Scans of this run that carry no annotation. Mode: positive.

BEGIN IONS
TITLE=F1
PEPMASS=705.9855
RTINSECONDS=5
602.0223 23
603.0257 5
644.0118 100
645.0120 21
685.9582 6
705.9827 43
END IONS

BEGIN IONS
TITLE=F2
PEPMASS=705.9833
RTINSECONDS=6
582.0242 7
602.0229 17
644.0118 100
645.0153 15
705.9791 40
END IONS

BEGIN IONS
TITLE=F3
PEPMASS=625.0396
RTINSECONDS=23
393.9705 2
475.9937 2
477.9890 4
540.0063 12
558.0171 4
622.0289 100
623.0317 18
END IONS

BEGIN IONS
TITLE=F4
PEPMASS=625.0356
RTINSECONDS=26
393.9716 2
455.9873 2
475.9946 2
477.9898 4
540.0063 11
558.0164 4
622.0288 100
623.0321 18
END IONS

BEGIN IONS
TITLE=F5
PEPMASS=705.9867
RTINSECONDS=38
602.0208 17
644.0087 100
645.0119 13
685.9805 5
705.9813 36
END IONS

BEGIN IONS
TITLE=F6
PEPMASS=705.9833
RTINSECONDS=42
84.9581 6
582.0110 5
602.0189 16
622.0302 7
644.0107 100
645.0125 14
685.9780 7
705.9796 42
END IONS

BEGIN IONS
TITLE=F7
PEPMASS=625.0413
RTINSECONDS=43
455.9883 2
475.9942 2
477.9893 4
540.0056 11
558.0172 4
622.0288 100
623.0317 17
END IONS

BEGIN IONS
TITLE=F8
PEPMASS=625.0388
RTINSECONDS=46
393.9706 2
455.9873 2
475.9950 2
477.9897 4
540.0058 11
558.0164 4
622.0291 100
623.0318 18
END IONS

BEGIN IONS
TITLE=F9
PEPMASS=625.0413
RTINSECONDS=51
393.9699 2
455.9887 2
475.9939 2
477.9900 5
540.0063 11
558.0173 4
622.0290 100
623.0316 18
END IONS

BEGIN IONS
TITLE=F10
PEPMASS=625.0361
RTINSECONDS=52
393.9707 2
455.9885 2
475.9933 3
477.9897 4
540.0057 12
558.0166 4
622.0287 100
623.0321 18
END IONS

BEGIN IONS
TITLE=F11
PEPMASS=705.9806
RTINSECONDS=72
84.9583 5
582.0431 5
602.0240 20
603.0222 5
644.0100 100
645.0099 11
685.9819 7
705.9784 32
END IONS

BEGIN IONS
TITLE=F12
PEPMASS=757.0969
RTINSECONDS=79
136.0727 22
644.0104 100
645.0171 13
646.0152 5
731.9266 2
END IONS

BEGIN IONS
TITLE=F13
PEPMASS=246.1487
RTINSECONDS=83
96.0813 7
114.0914 4
133.0643 12
136.0731 100
142.0697 22
151.0751 71
152.0384 15
154.0835 3
160.0804 26
170.0486 31
171.0539 3
188.0593 22
199.1127 5
206.0695 8
END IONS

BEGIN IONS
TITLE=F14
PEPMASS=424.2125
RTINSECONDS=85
170.0483 4
188.0580 4
198.0435 90
199.0468 9
216.0542 100
217.0566 7
234.0646 31
235.0684 4
265.1223 4
283.1325 6
301.1451 4
311.1277 33
312.1316 5
329.1383 9
END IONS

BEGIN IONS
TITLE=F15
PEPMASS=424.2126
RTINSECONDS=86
84.9596 3
170.0488 7
188.0582 4
198.0435 86
199.0477 7
216.0538 100
217.0572 7
234.0649 33
265.1222 6
283.1333 7
301.1431 5
311.1272 31
312.1317 5
329.1389 10
END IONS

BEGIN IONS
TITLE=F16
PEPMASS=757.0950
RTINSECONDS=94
136.0742 13
644.0116 100
645.0129 22
646.0168 4
713.9647 3
END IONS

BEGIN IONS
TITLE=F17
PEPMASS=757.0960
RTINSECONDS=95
136.0733 16
140.0673 2
644.0103 100
645.0120 17
646.0120 4
END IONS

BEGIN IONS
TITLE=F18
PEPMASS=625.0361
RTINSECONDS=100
393.9709 3
455.9879 3
475.9935 3
477.9908 5
540.0061 13
558.0169 4
622.0291 100
623.0317 18
END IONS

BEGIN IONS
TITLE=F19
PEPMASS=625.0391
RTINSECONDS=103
393.9698 3
475.9940 3
477.9895 4
540.0062 12
558.0175 3
622.0289 100
623.0317 18
END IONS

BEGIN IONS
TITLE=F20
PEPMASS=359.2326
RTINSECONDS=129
202.1046 7
209.1609 5
237.1432 12
246.1479 69
249.1566 100
250.1609 6
265.1218 23
283.1319 19
301.1425 19
311.1299 7
END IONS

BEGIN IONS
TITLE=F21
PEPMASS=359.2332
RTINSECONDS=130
237.1458 8
246.1486 22
249.1566 100
250.1615 6
265.1205 19
283.1309 16
301.0972 3
301.1431 8
311.1265 12
END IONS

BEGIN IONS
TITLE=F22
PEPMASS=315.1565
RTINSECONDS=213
133.0858 23
139.0513 27
145.0141 59
161.0626 39
181.0355 21
189.0419 96
196.0853 45
205.0923 28
207.0548 100
233.0682 67
251.0776 55
277.0941 70
278.0969 18
293.1446 25
END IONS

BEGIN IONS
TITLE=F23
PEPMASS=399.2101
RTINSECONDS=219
115.9580 32
349.1822 28
399.2107 100
END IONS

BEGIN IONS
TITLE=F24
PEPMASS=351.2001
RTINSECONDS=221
73.0295 12
89.0594 100
133.0872 46
177.1110 35
330.6620 12
331.1704 21
349.1864 15
END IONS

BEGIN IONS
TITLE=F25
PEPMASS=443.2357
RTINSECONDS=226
89.0594 19
351.1301 7
418.2117 7
440.7363 13
443.2334 100
END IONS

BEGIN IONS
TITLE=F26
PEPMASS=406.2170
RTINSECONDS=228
89.0601 14
133.0834 5
177.1121 8
207.0546 3
233.0707 4
277.0956 5
403.2096 8
403.7151 4
406.2157 100
END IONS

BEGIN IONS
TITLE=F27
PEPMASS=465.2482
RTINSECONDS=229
89.0604 14
224.1279 5
393.2100 5
449.2294 5
462.2391 12
462.7364 12
463.3222 43
465.2466 100
END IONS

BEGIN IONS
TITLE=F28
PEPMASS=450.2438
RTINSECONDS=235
133.0861 7
182.1585 5
447.2326 5
447.7338 6
450.2432 100
END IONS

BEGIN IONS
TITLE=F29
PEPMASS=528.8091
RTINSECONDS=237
133.0859 100
527.1070 74
END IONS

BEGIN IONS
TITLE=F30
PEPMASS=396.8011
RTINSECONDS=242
96.0814 11
114.0910 100
115.0969 9
134.9827 10
171.0979 24
187.1335 9
209.1663 20
226.1901 11
228.1596 19
235.0686 9
265.0813 23
322.2495 19
323.2529 9
339.2784 10
END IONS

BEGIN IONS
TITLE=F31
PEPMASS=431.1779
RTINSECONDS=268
124.9373 13
185.1143 4
287.0629 13
288.0659 1
431.1781 100
END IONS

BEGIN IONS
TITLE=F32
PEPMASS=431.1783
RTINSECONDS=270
124.9374 14
185.1146 4
287.0629 12
288.0656 1
431.1780 100
END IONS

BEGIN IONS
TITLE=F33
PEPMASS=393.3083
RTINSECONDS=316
109.1018 6
161.1352 5
266.2479 100
267.2503 15
283.2758 5
375.3000 58
376.3036 6
393.3112 64
END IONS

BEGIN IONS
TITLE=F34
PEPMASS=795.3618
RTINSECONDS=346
290.1999 5
338.2677 28
339.2721 4
408.2311 3
409.1745 100
410.1780 27
793.4589 4
END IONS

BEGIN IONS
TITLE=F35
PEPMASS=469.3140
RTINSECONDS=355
80.9464 1
127.0377 1
129.0511 1
171.0622 8
173.0792 6
259.1149 48
260.1181 7
261.1303 5
321.2445 1
363.2557 2
365.2640 1
366.2740 1
467.3036 1
469.3135 100
END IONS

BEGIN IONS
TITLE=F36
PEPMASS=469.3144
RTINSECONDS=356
127.0378 2
129.0535 1
171.0629 8
173.0774 4
215.0875 4
217.1039 2
259.1151 38
260.1175 4
261.1307 4
321.2419 1
363.2496 1
365.2660 2
467.2942 1
469.3141 100
END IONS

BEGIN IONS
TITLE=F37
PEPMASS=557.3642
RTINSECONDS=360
171.0597 2
173.0772 2
215.0881 13
217.1013 3
226.9496 2
259.1151 9
261.1341 3
303.1431 8
304.1429 3
347.1685 5
365.2621 2
409.2945 2
555.3497 14
557.3656 100
END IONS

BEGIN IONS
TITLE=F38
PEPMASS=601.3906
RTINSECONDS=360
215.0872 6
259.1160 8
260.1173 4
261.1337 3
292.2308 4
303.1406 3
323.2615 4
347.1657 4
599.3793 31
601.3914 100
END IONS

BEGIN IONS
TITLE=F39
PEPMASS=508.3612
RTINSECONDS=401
109.1000 5
211.0942 12
287.0598 4
318.2379 5
320.2545 52
321.2622 10
371.1655 5
372.1606 4
508.3607 100
END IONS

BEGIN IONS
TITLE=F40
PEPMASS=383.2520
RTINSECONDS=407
81.0188 17
94.0267 6
136.0741 11
165.1120 22
194.1144 9
224.1256 34
225.1290 5
320.2563 100
321.2575 14
END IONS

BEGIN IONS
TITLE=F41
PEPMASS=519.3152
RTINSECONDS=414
227.1996 15
228.2055 3
320.2618 2
334.2758 2
517.4031 2
519.3124 100
END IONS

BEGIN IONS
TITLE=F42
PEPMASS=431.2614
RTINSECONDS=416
90.9763 4
133.0858 3
174.0693 3
218.1011 4
226.9550 3
227.1999 44
228.2041 4
309.2759 3
428.2516 4
428.7586 3
429.3167 8
431.2608 100
END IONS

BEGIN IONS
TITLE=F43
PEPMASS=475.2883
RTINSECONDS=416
196.0947 44
227.2016 18
473.3485 11
475.2865 100
END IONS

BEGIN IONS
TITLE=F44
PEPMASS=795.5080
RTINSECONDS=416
227.2006 1
795.5079 100
END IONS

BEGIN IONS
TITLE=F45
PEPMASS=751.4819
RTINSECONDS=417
619.3989 1
751.4814 100
END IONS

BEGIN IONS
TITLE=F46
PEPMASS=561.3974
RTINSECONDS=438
158.9633 5
200.9478 4
309.2055 5
561.3986 100
END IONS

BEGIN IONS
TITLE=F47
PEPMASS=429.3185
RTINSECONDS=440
90.9760 5
158.9632 4
311.2939 28
312.2976 7
429.3186 100
END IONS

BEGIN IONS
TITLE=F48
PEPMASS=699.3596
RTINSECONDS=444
158.9639 2
226.9516 4
366.8992 1
644.0090 2
697.4442 3
699.3604 100
END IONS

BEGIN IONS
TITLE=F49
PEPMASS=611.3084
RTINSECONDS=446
93.0726 1
200.9543 3
226.9512 1
279.2274 1
326.2759 1
609.3442 11
611.3067 100
END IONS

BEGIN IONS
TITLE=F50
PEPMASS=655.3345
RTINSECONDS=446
158.9630 3
226.9499 6
655.3336 100
END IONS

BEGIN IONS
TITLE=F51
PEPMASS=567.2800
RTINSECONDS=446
90.9768 1
158.9638 2
200.9512 1
226.9508 3
565.3759 2
567.2807 100
END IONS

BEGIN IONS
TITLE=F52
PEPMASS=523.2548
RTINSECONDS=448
521.3455 2
523.2551 100
END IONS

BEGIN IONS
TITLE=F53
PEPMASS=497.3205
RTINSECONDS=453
128.9522 6
158.9630 15
198.1478 28
226.9504 8
263.2427 4
497.3178 100
END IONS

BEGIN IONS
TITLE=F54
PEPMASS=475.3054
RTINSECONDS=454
103.0744 3
475.3058 100
END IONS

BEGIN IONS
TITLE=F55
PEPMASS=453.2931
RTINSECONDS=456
453.2924 100
END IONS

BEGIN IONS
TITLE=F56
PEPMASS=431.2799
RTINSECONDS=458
158.9667 26
171.1499 8
226.9467 10
311.2931 17
429.2657 9
429.3211 9
431.2795 100
END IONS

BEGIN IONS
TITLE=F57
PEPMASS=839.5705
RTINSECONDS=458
158.9629 5
218.9184 4
226.9501 13
362.9235 5
839.5696 100
END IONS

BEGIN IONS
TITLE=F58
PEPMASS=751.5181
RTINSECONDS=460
751.5182 100
END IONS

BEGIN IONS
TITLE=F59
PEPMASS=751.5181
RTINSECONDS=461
226.9517 1
751.5184 100
END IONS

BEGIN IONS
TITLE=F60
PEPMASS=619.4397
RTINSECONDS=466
289.9435 2
331.9532 2
351.9615 2
393.9712 4
413.9768 3
415.9730 3
455.9888 4
457.9808 1
475.9933 5
477.9888 8
540.0056 20
541.0096 2
558.0176 6
619.4393 100
END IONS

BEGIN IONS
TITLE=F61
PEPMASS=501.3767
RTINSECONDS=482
90.9752 9
158.9639 14
226.9521 11
501.3766 100
END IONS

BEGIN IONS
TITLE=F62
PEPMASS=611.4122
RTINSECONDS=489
64.9797 3
81.0693 3
158.9647 4
172.1308 3
200.9504 24
216.9213 5
226.9434 3
272.8752 3
280.2625 4
294.2569 3
336.9263 4
608.3846 3
609.3420 36
611.4149 100
END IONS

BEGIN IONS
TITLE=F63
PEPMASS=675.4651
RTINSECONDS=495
158.9618 1
200.9515 10
216.9225 1
226.9488 1
336.9261 4
404.9062 1
675.4652 100
END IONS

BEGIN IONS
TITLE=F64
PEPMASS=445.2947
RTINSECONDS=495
94.0248 17
128.9543 22
164.1051 18
445.2937 100
END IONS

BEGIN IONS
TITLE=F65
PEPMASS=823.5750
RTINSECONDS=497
158.9624 1
216.9356 1
218.9229 1
226.9518 1
301.2085 1
823.5754 100
END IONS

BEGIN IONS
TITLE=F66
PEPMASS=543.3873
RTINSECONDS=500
200.9513 15
540.3626 4
543.3864 100
END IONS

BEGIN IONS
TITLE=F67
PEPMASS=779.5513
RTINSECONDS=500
90.9741 4
140.0696 4
174.9515 5
200.9546 5
226.9532 7
310.9281 7
378.9094 4
401.3106 6
436.8670 4
437.1940 4
779.5492 100
END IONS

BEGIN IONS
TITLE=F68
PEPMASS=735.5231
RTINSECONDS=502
200.9537 3
216.9259 1
226.9500 2
326.8918 1
336.9255 2
396.8817 1
401.2956 1
732.4679 1
735.5230 100
END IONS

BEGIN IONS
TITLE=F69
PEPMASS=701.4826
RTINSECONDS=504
158.9650 9
226.9507 19
232.9122 4
294.9388 4
362.9263 4
701.4824 100
END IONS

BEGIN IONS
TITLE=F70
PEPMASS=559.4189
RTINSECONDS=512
90.9786 6
158.9644 10
216.9218 12
218.9194 5
226.9518 7
559.4199 100
END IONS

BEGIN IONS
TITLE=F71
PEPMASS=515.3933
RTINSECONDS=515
128.9532 6
256.2610 11
257.2668 7
283.2646 8
515.3921 100
END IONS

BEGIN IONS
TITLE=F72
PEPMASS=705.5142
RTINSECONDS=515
158.9645 5
200.9554 4
226.9512 13
227.9540 2
232.9109 2
362.9230 4
705.5142 100
END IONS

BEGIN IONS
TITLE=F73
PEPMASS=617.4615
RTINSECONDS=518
289.9416 6
291.9408 8
331.9559 13
333.9461 6
393.9695 20
413.9782 12
415.9727 12
455.9887 19
457.9806 6
475.9933 25
477.9887 37
540.0068 81
558.0178 27
617.4595 100
END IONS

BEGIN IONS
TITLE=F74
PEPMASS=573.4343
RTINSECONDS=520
128.9541 13
200.9495 5
571.3927 8
573.4323 100
END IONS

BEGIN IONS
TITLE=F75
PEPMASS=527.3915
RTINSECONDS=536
184.8868 12
200.9512 4
252.8765 4
524.6075 3
524.8644 4
525.2906 4
527.3911 100
END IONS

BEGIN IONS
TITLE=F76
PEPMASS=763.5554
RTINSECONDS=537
90.9776 3
158.9619 4
200.9510 3
216.9238 9
226.9514 22
232.9113 2
352.8922 3
420.8056 2
420.8846 3
763.5542 100
END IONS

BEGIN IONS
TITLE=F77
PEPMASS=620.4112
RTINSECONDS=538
125.9903 6
289.9444 8
331.9554 12
351.9596 6
393.9698 19
413.9766 12
415.9724 12
455.9898 15
457.9827 7
475.9940 15
477.9898 41
540.0059 100
541.0104 9
558.0157 28
END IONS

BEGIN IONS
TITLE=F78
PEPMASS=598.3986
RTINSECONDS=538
158.9677 11
184.8880 5
190.9224 8
200.9517 66
226.9509 10
312.3224 7
394.8873 5
596.5895 14
598.3981 100
END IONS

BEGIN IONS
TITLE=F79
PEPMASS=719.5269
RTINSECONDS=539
90.9762 1
174.9517 3
200.9559 3
216.9184 2
226.9509 3
242.9411 2
252.8762 2
310.8394 1
310.9288 4
320.8606 2
378.9196 2
719.5275 100
END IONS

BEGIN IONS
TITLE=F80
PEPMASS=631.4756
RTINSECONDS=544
90.9778 7
158.9634 11
226.9503 33
294.8646 8
362.8633 4
631.4739 100
END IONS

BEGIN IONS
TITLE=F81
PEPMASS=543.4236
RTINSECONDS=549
64.9777 5
184.8904 4
200.9526 30
226.8751 2
252.8749 4
256.2644 2
283.2585 2
294.8650 2
311.2923 2
336.9239 2
540.5333 3
543.4248 100
END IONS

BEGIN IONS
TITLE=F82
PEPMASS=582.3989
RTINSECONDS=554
90.9757 7
184.8864 18
226.9497 6
242.8491 6
252.8758 20
310.8329 12
320.8654 10
378.8247 7
582.4025 100
END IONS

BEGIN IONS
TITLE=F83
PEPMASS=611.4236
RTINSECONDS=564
64.9757 3
80.9497 2
158.9612 5
200.9515 79
226.9552 6
283.2627 3
336.9256 10
404.9108 5
609.3380 100
611.4200 55
END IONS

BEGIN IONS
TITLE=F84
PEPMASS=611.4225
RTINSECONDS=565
64.9797 3
90.9753 3
158.9615 4
184.8863 3
200.9519 88
201.9536 2
226.9514 6
252.8763 3
280.8954 2
336.9274 9
342.7735 3
404.9104 3
609.3400 100
611.4217 31
END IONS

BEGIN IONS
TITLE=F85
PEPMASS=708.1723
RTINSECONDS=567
90.9753 7
158.9648 13
174.9496 8
200.9527 100
216.9210 10
226.9512 40
232.9065 8
252.8748 8
310.8347 7
336.9266 30
368.8875 14
371.1629 8
378.9041 8
708.1684 67
END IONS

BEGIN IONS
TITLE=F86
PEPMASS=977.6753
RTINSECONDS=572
90.9756 3
158.9630 8
200.9504 7
216.9230 2
226.9500 17
294.9391 2
336.9289 3
362.9232 8
368.8982 2
430.9128 6
498.9058 3
572.8523 3
634.8744 2
977.6753 100
END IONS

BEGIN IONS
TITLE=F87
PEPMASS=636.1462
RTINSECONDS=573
90.9766 17
158.9639 52
200.9544 16
226.8788 21
226.9506 100
283.2646 28
294.8646 32
311.2970 26
336.9313 7
362.8526 19
430.8475 7
633.1463 27
634.1573 11
636.1472 33
END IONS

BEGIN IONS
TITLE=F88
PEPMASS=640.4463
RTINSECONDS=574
158.9628 5
184.8885 8
200.9516 29
216.9221 4
226.9511 8
252.8783 5
283.2617 10
310.8313 4
311.2923 12
336.9305 4
637.1426 4
638.6196 7
640.4436 100
END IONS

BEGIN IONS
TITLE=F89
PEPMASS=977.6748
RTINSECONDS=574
90.9760 10
158.9629 22
200.9529 19
226.9510 100
294.9380 9
336.9276 17
362.9247 22
368.8934 11
378.9122 10
430.9112 24
498.9010 12
566.8871 11
572.8465 9
977.6851 12
END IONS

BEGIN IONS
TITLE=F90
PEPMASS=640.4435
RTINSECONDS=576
158.9627 6
184.8882 5
200.9523 51
226.9502 24
283.2609 23
284.2666 9
300.9077 4
310.9308 5
311.2969 23
312.2916 6
346.7897 5
574.4861 5
638.6059 10
640.4423 100
END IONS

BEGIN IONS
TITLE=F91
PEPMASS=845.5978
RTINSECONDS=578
90.9775 1
158.9643 2
200.9517 3
216.9217 1
226.9518 3
310.9265 1
336.9247 2
352.8980 1
404.9173 1
430.9136 1
472.9035 1
845.5961 100
END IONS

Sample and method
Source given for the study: Marine Sediment
Mass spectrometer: impact
Sample: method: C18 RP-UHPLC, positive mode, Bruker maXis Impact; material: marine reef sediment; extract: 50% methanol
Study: SEED Sediment Samples Dec 2018
Keywords: Marine Sediment, Reef, Soil
